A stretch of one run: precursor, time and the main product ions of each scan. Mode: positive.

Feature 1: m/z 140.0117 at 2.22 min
99.003[9999];
97.010[4995];
125.971[2451];
80.992[2372];
122.972[2286];
118.998[2003];
124.963[2003];
122.950[1783];
125.000[1273];
108.965[1076];
131.970[911];
78.996[895]

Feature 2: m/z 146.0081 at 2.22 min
95.008[9999];
104.015[7636];
95.997[4602];
116.006[3715];
134.920[1769];
125.011[1658];
91.942[1510];
108.957[1439];
90.947[1428];
136.915[1266];
105.014[1256];
100.944[1225];
116.910[1032];
76.999[986];
108.016[976];
132.920[966];
99.005[915];
106.928[884]

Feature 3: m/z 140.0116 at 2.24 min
78.995[9999];
99.005[3205];
124.966[2988];
89.002[2406];
87.997[2322];
97.004[1908];
80.993[1738];
109.003[1428];
115.016[1420];
122.953[1400];
118.004[1382];
126.954[1156];
90.966[865];
125.000[761]

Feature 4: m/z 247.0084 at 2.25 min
159.008[9999];
187.003[6044];
143.014[5966];
186.928[5200];
153.896[3462];
168.918[3359];
168.993[3352];
171.905[3225];
143.983[2710];
125.002[2407];
90.904[2167];
140.997[1426];
189.915[1225];
204.940[1076];
185.005[662];
97.012[657];
117.010[538];
188.007[522]

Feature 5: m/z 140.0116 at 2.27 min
98.999[9999];
97.011[5595];
124.966[4094];
128.944[3056];
126.959[2883];
94.974[2729];
104.957[2383];
108.970[2331]

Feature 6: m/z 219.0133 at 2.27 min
159.008[9999];
140.996[2932];
143.983[2932];
134.956[1550];
99.001[1049];
152.970[834];
142.976[530];
160.007[439];
79.020[435];
219.013[403];
122.986[379];
131.978[337];
196.956[323];
110.988[301]

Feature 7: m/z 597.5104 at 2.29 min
528.499[9999];
537.505[2593];
519.497[1538];
507.496[1527];
136.977[1221];
529.005[1125];
545.953[991];
566.972[982];
565.977[804];
520.002[797];
186.986[784];
266.931[743];
95.008[687];
565.944[633];
472.490[630];
154.985[605];
155.935[513];
413.909[465]

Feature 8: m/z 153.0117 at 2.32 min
97.010[9999];
78.996[5610];
140.977[3698];
141.018[3449];
118.017[2261];
79.020[2123];
132.015[1758];
108.958[1692];
122.973[1378];
90.950[1349];
103.977[1152];
74.928[1138];
104.996[1130];
136.073[1116];
109.011[1094];
115.025[1080];
106.974[1043];
127.003[897]

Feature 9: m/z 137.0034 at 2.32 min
95.010[9999];
86.993[8354];
95.998[8002];
104.014[4956];
77.987[3728];
85.997[2361];
71.007[1318];
87.041[1191];
97.002[1058];
76.998[865];
116.004[683];
80.016[579];
109.984[573];
113.022[514];
99.998[494];
86.091[398];
78.082[393];
87.999[368]

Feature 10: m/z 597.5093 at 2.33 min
528.499[9999];
528.999[4516];
154.986[2274];
537.500[2228];
451.494[1919];
519.501[1716];
519.741[1374];
463.465[1105];
529.497[1097];
499.007[1009];
545.956[1001];
546.983[981];
321.927[962];
516.518[814];
172.999[724];
247.930[715];
498.479[673];
565.958[643]

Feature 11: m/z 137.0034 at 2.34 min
86.993[9999];
95.009[9521];
95.998[9340];
104.014[5195];
86.002[2257];
125.011[1437];
77.985[1262];
88.986[989];
99.006[820];
116.012[770];
76.992[545];
69.986[522];
108.012[514];
78.024[509];
95.096[495];
105.002[478];
109.031[470];
98.011[439]

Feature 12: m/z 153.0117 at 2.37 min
97.008[9999];
88.993[2062];
78.996[1948];
140.980[1568];
74.929[1511];
110.018[1481];
104.993[1238];
123.007[1211];
141.015[1204];
90.979[1177];
88.952[665];
110.955[596];
109.963[562];
106.996[532];
122.969[532];
125.956[513];
109.008[486];
108.989[456]

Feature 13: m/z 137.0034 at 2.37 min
95.999[9999];
86.992[9198];
95.009[9066];
104.015[6928];
77.988[2705];
86.002[1977];
116.006[785];
76.998[746];
78.995[743];
87.993[601];
80.010[550];
99.012[529];
70.981[518];
125.013[496];
100.938[451];
73.979[444];
119.936[416];
93.925[340]

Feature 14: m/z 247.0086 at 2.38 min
159.009[9999];
186.927[8778];
187.003[7768];
168.918[5717];
143.013[5273];
143.983[4907];
171.906[4047];
168.992[3867];
153.897[3532];
140.997[3025];
125.003[2934];
90.903[2097];
189.918[1660];
97.009[1054];
127.989[770];
118.908[646];
71.930[608];
162.952[533]

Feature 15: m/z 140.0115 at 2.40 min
97.008[9999];
124.963[7626];
99.005[4909];
107.004[4360];
110.011[4196];
134.961[3540];
122.948[3083];
86.001[3010];
105.012[2920];
95.989[2829];
80.984[2737];
117.012[1515]

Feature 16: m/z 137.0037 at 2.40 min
95.008[9999];
86.993[8407];
95.999[7519];
77.987[2834];
104.015[2688];
86.004[2362];
116.007[2153];
87.929[729];
125.010[668];
105.015[525];
87.996[475];
98.093[440];
105.003[440];
108.013[440];
87.098[434];
120.944[402];
118.944[365];
96.994[348]

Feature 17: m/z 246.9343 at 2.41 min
159.007[9999];
186.929[7099];
171.905[4917];
187.004[4387];
143.011[2715];
143.983[2254];
153.895[1992];
90.903[1594];
168.992[1557];
189.914[1554];
124.999[1377];
168.920[1311];
126.925[1302];
108.916[922];
140.995[437];
161.998[406];
118.914[387];
153.971[355]

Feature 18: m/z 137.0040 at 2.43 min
95.009[9999];
86.993[6684];
95.998[5268];
86.002[3142];
104.013[2004];
77.990[1877];
116.006[1231];
99.003[1140];
78.985[818];
88.991[737];
125.010[695];
85.963[669];
104.042[494];
97.001[464];
80.090[403];
96.118[377];
87.999[373];
71.927[370]

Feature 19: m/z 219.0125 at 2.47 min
159.007[9999];
143.983[4316];
134.957[1494];
219.009[1193];
140.999[1122];
203.986[948];
142.974[744];
99.003[707];
143.927[675];
201.002[613];
161.003[579];
125.971[536];
158.960[535];
122.983[527];
152.968[501];
110.989[400];
97.010[383];
157.019[383]

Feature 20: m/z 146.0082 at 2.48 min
95.010[9999];
86.992[9813];
90.947[6699];
96.000[5790];
134.920[4165];
104.016[4021];
76.996[3545];
116.007[3332];
108.957[2859];
116.904[2281];
86.004[2171];
108.931[1654];
71.929[1306];
108.014[1272];
104.897[1162];
126.969[1094];
135.943[1001];
72.938[925]

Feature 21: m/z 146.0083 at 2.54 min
95.009[9999];
88.968[3737];
86.992[3349];
95.998[2549];
77.987[2041];
71.926[2001];
108.959[1703];
87.933[1583];
104.017[1518];
136.955[1493];
116.983[1468];
105.000[1260];
125.960[1205];
106.980[1005];
86.003[936];
128.929[911];
99.004[871];
92.935[866]

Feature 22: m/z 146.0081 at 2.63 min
95.010[9999];
104.015[8119];
86.001[5507];
95.998[4816];
86.993[4580];
116.005[3034];
77.985[1481];
72.935[1377];
90.936[1075];
87.960[1045];
116.980[1031];
132.927[1023];
108.939[987];
90.951[876];
70.959[773];
106.979[766];
117.906[604]

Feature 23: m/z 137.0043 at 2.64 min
95.009[9999];
86.992[4289];
104.015[4233];
95.999[3960];
116.004[1081];
77.985[1000];
125.010[806];
86.000[722];
90.975[592];
80.015[519];
94.983[423];
109.987[397];
77.041[382];
79.023[365]

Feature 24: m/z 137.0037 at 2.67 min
95.008[9999];
86.991[9311];
95.998[9145];
77.987[3203];
104.014[1998];
86.002[1728];
87.997[1211];
116.003[1064];
88.090[584];
73.992[561];
100.944[503];
125.009[491];
95.086[460];
78.014[425];
99.005[425];
71.099[419];
95.050[399];
88.069[370]

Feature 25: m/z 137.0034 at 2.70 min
95.009[9999];
95.998[7338];
86.993[7050];
104.014[4047];
116.007[3300];
77.986[2221];
86.003[1916];
87.995[1045];
78.996[496];
97.002[467];
81.995[457];
78.013[449];
88.992[432];
75.000[417];
107.988[415];
134.982[415];
94.983[412];
94.918[392]

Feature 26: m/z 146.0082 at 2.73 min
95.998[9999];
86.002[4772];
95.009[4719];
104.017[4148];
86.991[2546];
90.949[2250];
95.118[2116];
77.988[1546];
134.917[1399];
122.017[1242];
116.972[1211];
118.001[1211];
125.012[1203];
136.916[1164];
70.961[1078];
134.956[945];
138.955[781];
108.955[765]

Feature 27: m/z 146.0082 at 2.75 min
95.009[9999];
86.004[7299];
95.999[3598];
104.016[2190];
87.994[2082];
77.989[1792];
134.920[1683];
86.994[1505];
116.911[1435];
90.948[1093];
76.997[1088];
119.000[1055];
118.949[1008];
108.959[989];
116.007[854];
102.947[849];
72.925[741];
130.064[737]

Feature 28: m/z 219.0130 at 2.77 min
159.007[9999];
143.984[2934];
134.958[1516];
140.994[1204];
97.010[1128];
219.013[983];
99.005[672];
158.980[643];
122.985[463];
111.011[435];
117.011[423];
140.941[415];
178.948[392];
150.950[378];
201.005[377];
125.973[310];
143.005[310]

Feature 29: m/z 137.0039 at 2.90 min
95.009[9999];
86.993[8564];
95.999[4746];
86.003[3925];
104.015[3440];
77.986[1681];
125.010[1216];
107.002[706];
80.095[652];
103.995[588];
102.998[504];
97.005[492];
116.004[486];
107.995[422];
76.998[386];
78.011[359]

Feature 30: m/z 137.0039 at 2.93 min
95.009[9999];
95.999[7919];
86.993[7812];
104.015[6244];
86.001[2107];
116.007[805];
125.014[679];
97.005[634];
86.912[589];
77.985[576];
95.088[510];
103.982[489];
76.997[472];
71.008[467];
79.022[457];
118.991[406]

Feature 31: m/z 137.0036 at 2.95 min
86.993[9999];
95.009[9438];
104.015[7553];
96.000[6127];
86.004[4448];
116.006[2895];
77.987[2680];
95.057[983];
105.003[730];
94.984[706];
95.960[706];
87.988[698];
118.003[698];
125.014[650];
87.928[602];
106.997[565];
94.967[533];
99.004[509]

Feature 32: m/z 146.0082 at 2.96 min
96.000[9999];
95.007[8715];
86.994[8661];
104.015[6406];
90.948[3762];
102.954[3147];
78.961[2566];
70.956[2467];
134.917[2433];
97.004[2165];
116.010[2120];
86.002[1986];
72.923[1842];
108.010[1842];
132.925[1830];
72.935[1629];
91.952[1540];
79.020[1306]

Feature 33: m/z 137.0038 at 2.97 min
86.992[9999];
95.009[6635];
95.998[6220];
104.015[2345];
77.987[2272];
86.005[2120];
116.007[1075];
78.975[603];
118.994[452];
99.014[385];
102.953[339];
105.018[323];
85.976[319];
109.990[302]

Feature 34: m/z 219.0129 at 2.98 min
159.008[9999];
143.984[6132];
219.011[2333];
140.998[1600];
152.968[1460];
200.999[1460];
194.995[1163];
134.955[915];
158.953[869];
137.943[852];
161.005[832];
80.993[541];
122.986[495];
97.007[488];
124.964[464];
123.979[404];
99.002[398];
125.979[388]

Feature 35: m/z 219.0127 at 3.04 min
159.008[9999];
143.982[3786];
140.997[2486];
122.986[1105];
99.001[932];
158.955[743];
152.965[590];
201.000[579];
145.979[519];
161.996[451];
141.992[448];
78.997[426];
125.955[408];
107.082[399];
72.919[393];
177.019[386];
134.958[357];
120.983[313]

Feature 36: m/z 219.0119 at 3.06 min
159.007[9999];
143.985[4355];
99.005[1304];
152.970[1234];
140.999[752];
201.005[667];
134.957[610];
97.007[578];
145.977[495];
122.989[463];
127.954[459];
98.988[446];
176.983[442];
138.041[401];
78.996[380];
174.984[372];
138.024[346];
154.943[325]

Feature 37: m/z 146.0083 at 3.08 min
95.009[9999];
95.999[5668];
86.992[3044];
104.015[2590];
86.006[2561];
134.920[1166];
116.008[1123];
72.938[879];
76.999[850];
108.006[699];
107.006[665];
94.987[633];
95.115[633];
136.914[574];
78.991[563];
85.986[555];
95.039[509];
88.968[488]

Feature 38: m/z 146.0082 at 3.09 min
95.009[9999];
86.992[5595];
95.999[4851];
104.014[4580];
116.005[3186];
86.003[2575];
77.987[1658];
118.922[1290];
90.948[1265];
102.946[1113];
80.012[981];
134.923[973];
116.978[947];
76.999[939];
78.991[884];
70.955[817];
105.003[770];
134.904[715]

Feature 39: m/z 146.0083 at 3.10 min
95.009[9999];
95.999[7050];
104.014[5756];
86.990[5371];
90.949[2240];
77.988[1526];
108.958[1449];
86.001[1317];
116.907[1276];
116.006[1144];
109.986[953];
70.955[949];
96.926[839];
117.008[795];
106.967[706];
106.007[680];
125.009[666];
124.969[618]

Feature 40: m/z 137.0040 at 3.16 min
95.009[9999];
95.998[9750];
104.014[8944];
86.992[7704];
86.004[4843];
77.985[4382];
97.000[2341];
99.003[1655];
116.006[1247];
87.997[1125];
107.000[874];
108.012[869];
87.978[677];
90.007[638];
105.017[601];
107.978[590];
76.996[575];
125.011[575]

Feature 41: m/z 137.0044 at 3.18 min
95.010[9999];
86.992[9823];
95.998[6528];
104.015[5336];
86.004[2727];
116.005[1737];
76.999[1257];
99.007[1251];
97.003[1186];
77.988[1148];
105.019[597];
87.996[561];
122.072[478];
87.037[466];
74.973[379];
92.988[375];
108.010[365];
105.002[349]

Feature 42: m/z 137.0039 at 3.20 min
95.998[9999];
86.993[6821];
95.010[6445];
104.014[5566];
86.002[2551];
87.999[2012];
116.005[1400];
105.005[1354];
77.988[1047];
102.004[840];
134.979[815];
94.009[706];
74.012[673];
97.004[642];
76.999[630];
103.987[605];
92.980[590];
73.980[554]

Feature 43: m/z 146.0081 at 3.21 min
95.010[9999];
86.991[2285];
95.999[1629];
79.021[1373];
97.004[1196];
104.014[1167];
108.999[1117];
86.956[975];
105.017[960];
77.987[945];
86.000[921];
98.999[911];
90.947[852];
120.962[812];
116.996[729];
87.060[699];
116.907[669];
106.976[655]

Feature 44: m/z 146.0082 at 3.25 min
95.009[9999];
96.000[5551];
86.992[3398];
104.014[3139];
86.009[2539];
90.948[2347];
125.014[2074];
77.986[1606];
108.956[1482];
97.008[1195];
136.917[1180];
92.056[1142];
79.077[1023];
113.022[937];
99.006[913];
123.971[879];
107.991[841];
87.994[660]

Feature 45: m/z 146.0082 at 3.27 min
95.009[9999];
104.015[3791];
125.013[2519];
95.998[2258];
90.946[1992];
87.995[1618];
116.909[1406];
116.005[1345];
132.918[1345];
86.009[1232];
80.993[1186];
86.990[1172];
81.070[1159];
103.927[959];
76.890[893];
72.926[839];
136.913[740]

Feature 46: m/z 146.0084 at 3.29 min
86.993[9999];
95.010[7533];
96.002[5410];
97.002[5019];
125.011[3100];
116.005[2988];
88.000[2256];
104.010[1586];
115.983[1586];
71.001[1420];
116.997[1394];
116.909[1255];
108.996[984];
90.946[923];
134.920[915];
118.920[767];
104.086[758];
90.093[592]

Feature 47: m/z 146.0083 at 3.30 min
95.010[9999];
95.998[6288];
125.008[3481];
105.015[2741];
86.004[2705];
86.993[2229];
102.949[1992];
88.954[1841];
134.015[1841];
109.990[1727];
104.012[1698];
87.928[1660];
136.960[1537];
120.942[1348];
70.956[873];
89.107[749]

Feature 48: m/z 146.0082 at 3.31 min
95.010[9999];
95.999[6274];
104.010[4050];
86.995[2966];
86.000[2162];
77.990[1471];
125.011[1225];
76.998[995];
123.995[827];
107.002[768];
129.010[734];
109.961[718];
109.990[710];
90.000[671];
131.075[616];
146.012[612];
135.886[499];
99.006[449]

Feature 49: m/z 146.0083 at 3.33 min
95.009[9999];
116.006[2240];
95.999[2115];
86.993[1374];
107.000[914];
95.984[904];
128.938[732];
123.962[724];
104.016[702];
116.911[366]

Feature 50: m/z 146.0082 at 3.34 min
95.010[9999];
86.993[4348];
104.014[2141];
95.999[2124];
91.052[704];
86.002[645];
116.910[641];
89.903[635];
102.950[547];
71.931[519];
116.004[516];
87.927[506];
76.998[499];
90.948[485];
105.956[464];
128.014[439];
88.042[314]

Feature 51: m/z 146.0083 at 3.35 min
95.009[9999];
95.999[7646];
86.002[6210];
86.993[3371];
116.007[1914];
118.924[1567];
90.948[1546];
97.001[1478];
118.993[1274];
91.950[1206];
105.015[1180];
74.972[1059];
143.973[1001];
119.010[923];
99.009[912];
92.083[902];
78.011[897];
79.022[892]

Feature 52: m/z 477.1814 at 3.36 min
83.047[9999];
153.058[9789];
339.218[5468];
95.050[4721];
155.087[4663];
187.075[4089];
158.073[3274];
229.084[3117];
275.093[3076];
211.078[2461];
157.066[2444];
338.912[2361];
93.035[2228];
303.877[2162];
168.056[2119];
229.038[1994];
231.067[1911];
145.095[1887]

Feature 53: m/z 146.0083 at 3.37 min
77.988[9999];
86.003[9696];
86.994[8686];
95.009[7646];
104.015[7538];
95.999[4087];
78.003[3371];
116.007[2529];
106.005[2178];
119.912[1710];
103.059[1604];
126.894[1581]

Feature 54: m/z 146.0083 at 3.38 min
104.015[9999];
95.009[8100];
96.000[4499];
86.993[2998];
78.992[2417];
88.968[1952];
77.989[1267];
88.914[962];
78.010[774];
108.010[652];
94.867[648];
98.963[595];
116.912[566];
90.946[542];
134.978[534];
108.956[526];
91.947[493];
72.937[420]

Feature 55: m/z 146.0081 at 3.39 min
95.010[9999];
104.015[9159];
95.999[6996];
86.004[2922];
86.992[2494];
77.986[1985];
72.936[1231];
98.074[1171];
89.969[1116];
76.996[1011];
117.974[1006];
116.004[955];
90.969[790];
90.945[753];
96.998[753];
102.949[698];
102.017[662];
107.949[560]

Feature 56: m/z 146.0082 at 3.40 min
95.011[9999];
104.014[7377];
96.000[5278];
86.992[3935];
125.013[3191];
86.004[2981];
77.990[2614];
92.038[1455];
71.916[1423];
134.922[1369];
97.000[1063];
105.003[1042];
136.970[1015];
90.950[977];
94.875[918];
78.010[789];
104.124[752];
113.965[693]

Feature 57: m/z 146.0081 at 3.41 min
86.003[9999];
95.011[9550];
86.993[8168];
116.006[6020];
104.013[4619];
118.997[3540];
76.999[2861];
74.009[2363];
97.006[2114];
109.979[2114];
77.987[2102];
79.017[1733];
125.014[1722];
88.901[1615];
121.053[1484];
116.910[1378];
118.922[1341];
123.966[1258]

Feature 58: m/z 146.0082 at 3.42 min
95.009[9999];
86.992[5229];
104.014[4438];
76.998[2136];
99.008[1770];
95.999[1644];
84.084[1616];
117.910[1537];
86.006[1307];
71.930[1182];
125.965[1177];
74.976[1159];
142.944[942];
98.983[782];
77.987[737];
123.955[668];
70.955[622];
108.958[600]

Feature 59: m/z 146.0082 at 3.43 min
95.010[9999];
104.013[6352];
86.991[5165];
95.995[2331];
116.002[1958];
108.959[1611];
134.924[1251];
71.931[1126];
133.926[1022];
85.999[1008];
90.947[943];
88.915[930];
91.957[890];
99.002[851]

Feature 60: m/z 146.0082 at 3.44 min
95.008[9999];
104.015[8451];
116.006[5781];
77.990[3679];
70.953[3383];
86.990[3369];
125.010[3354];
86.005[3183];
117.005[2627];
84.972[2287];
134.924[1468];
96.000[1391]

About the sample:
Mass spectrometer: Maxis II HD Bruker q-TOF
Run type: standard
Study: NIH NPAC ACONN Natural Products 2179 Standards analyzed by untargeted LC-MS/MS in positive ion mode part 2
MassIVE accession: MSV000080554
